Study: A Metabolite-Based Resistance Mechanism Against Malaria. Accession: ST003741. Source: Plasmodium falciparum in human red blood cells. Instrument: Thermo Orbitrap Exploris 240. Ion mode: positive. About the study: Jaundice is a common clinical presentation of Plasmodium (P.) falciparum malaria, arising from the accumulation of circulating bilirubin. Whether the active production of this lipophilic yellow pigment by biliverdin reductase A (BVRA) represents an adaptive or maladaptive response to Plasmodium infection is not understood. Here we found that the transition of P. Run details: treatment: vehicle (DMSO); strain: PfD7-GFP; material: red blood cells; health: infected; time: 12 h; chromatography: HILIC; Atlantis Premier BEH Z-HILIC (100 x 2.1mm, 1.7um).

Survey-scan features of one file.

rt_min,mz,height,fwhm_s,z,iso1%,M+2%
0.03,617.1785,1.6e5,3,-,-,-
0.04,287.8883,3.0e5,3,-,-,-
0.04,89.5065,2.7e5,3,-,-,-
0.04,328.9148,2.7e5,3,-,-,-
0.04,167.1539,2.4e5,3,-,-,-
0.04,115.1227,1.7e5,3,-,-,-
0.04,138.9950,1.5e5,4,-,-,-
0.04,98.5118,1.1e5,3,-,-,-
0.04,139.9630,9.6e4,3,-,-,-
0.04,140.9614,8.4e4,4,-,-,-
0.04,154.9899,8.2e4,4,-,-,-
0.04,75.0932,6.4e4,2,-,-,-
0.04,355.8757,6.1e4,3,-,-,-
0.04,142.9616,5.9e4,3,-,-,-
0.18,393.3384,1.1e5,35,-,-,-
0.71,707.4898,1.5e5,5,1,56,-
0.71,702.2122,1.5e5,5,1,50,37
0.71,721.5051,1.1e5,5,1,46,-
0.71,776.2305,7.3e4,4,-,-,-
0.72,663.4522,3.2e5,5,1,53,14
0.72,554.1749,2.3e5,5,1,38,25
0.72,628.1935,2.1e5,5,1,54,38
0.72,750.4056,1.5e5,6,1,50,52
0.72,769.5452,6.1e4,6,2,95,-
0.72,371.1005,5.9e4,5,-,-,-
0.74,383.2034,5.3e5,5,1,17,-
0.74,378.2480,4.2e5,5,1,19,-
0.74,399.1773,2.3e5,5,1,19,-
0.74,420.2585,2.1e5,5,1,22,-
0.74,645.4645,1.8e5,5,2,61,-
0.74,637.4671,1.7e5,5,2,66,-
0.74,623.4516,1.7e5,5,2,75,-
0.74,659.4801,1.6e5,5,2,78,-
0.74,601.4385,1.6e5,5,2,56,-
0.74,827.4383,1.5e5,4,1,39,-
0.74,593.4409,1.4e5,5,2,51,-
0.74,615.4540,1.4e5,5,2,75,-
0.74,703.5063,1.4e5,6,2,76,-
0.74,681.9948,1.3e5,5,-,-,-
0.74,579.4253,1.3e5,5,2,71,-
0.74,667.4778,1.2e5,5,2,96,-
0.74,725.5193,1.2e5,5,2,85,-
0.74,557.4123,1.2e5,5,2,88,-
0.74,535.3993,1.1e5,5,2,69,-
0.74,689.4907,1.1e5,5,2,90,-
0.74,711.5033,1.0e5,5,2,72,-
0.74,314.2684,9.8e4,5,-,-,-
0.74,571.4278,8.8e4,6,2,85,-
0.74,513.3862,8.6e4,5,2,46,-
0.74,273.0965,8.0e4,5,-,-,-
0.74,747.5322,7.8e4,5,2,79,-
0.74,549.4150,7.7e4,5,2,92,-
0.74,514.3758,7.4e4,5,2,45,-
0.74,259.1536,7.2e4,5,-,-,-
0.74,733.5168,6.9e4,5,2,99,-
0.74,476.3207,6.7e4,5,-,-,-
0.74,267.1715,6.1e4,6,-,-,-
0.75,350.3259,5.5e5,5,1,21,-
0.75,394.3522,2.4e5,7,1,27,-
0.75,424.3626,1.7e5,8,1,29,-
0.75,333.2993,1.6e5,5,-,-,-
0.75,468.3886,1.3e5,14,1,27,-
0.75,556.4409,1.2e5,6,1,36,-
0.75,644.4931,1.0e5,5,1,40,-
0.75,600.4670,1.0e5,6,1,37,-
0.75,507.3680,8.7e4,5,-,-,-
0.75,688.5193,7.8e4,5,-,-,-
0.75,485.3553,7.5e4,5,-,-,-
0.75,732.5453,6.7e4,5,-,-,-
0.75,463.3420,6.6e4,6,2,55,-
0.75,529.3811,6.2e4,6,-,-,-
0.75,492.3628,6.2e4,5,-,-,-
0.75,536.3889,6.1e4,5,-,-,-
0.75,470.3498,6.1e4,6,-,-,-
0.75,484.3473,5.8e4,6,-,-,-
0.75,527.4018,5.8e4,5,-,-,-
0.77,336.3103,2.2e5,7,1,24,-
0.77,380.3365,2.0e5,7,1,19,-
0.77,308.2790,9.5e4,6,-,-,-
0.77,661.1549,9.0e4,6,1,37,-
0.77,378.3572,8.9e4,6,-,-,-
0.77,319.2838,7.6e4,6,-,-,-
0.77,301.1541,7.1e4,5,-,-,-
0.77,274.1461,6.0e4,9,-,-,-
0.77,352.3052,5.8e4,6,-,-,-
0.77,291.2525,5.7e4,6,-,-,-
0.77,678.1818,5.6e4,6,1,54,-
0.79,329.1491,4.0e5,6,1,18,-
0.79,254.1019,3.5e5,6,1,13,-
0.79,500.3785,2.4e5,6,1,25,-
0.79,343.1283,2.2e5,6,1,19,-
0.79,432.2373,2.0e5,5,1,27,-
0.79,294.2270,1.7e5,6,-,-,-
0.79,208.0964,1.5e5,5,-,-,-
0.79,277.2005,1.3e5,5,-,-,-
0.79,460.2685,1.1e5,5,1,31,-
0.79,171.1377,1.0e5,5,-,-,-
0.79,368.2636,9.4e4,8,-,-,-
0.80,442.3367,4.6e5,6,1,21,-
0.80,269.1281,3.1e5,5,1,18,-
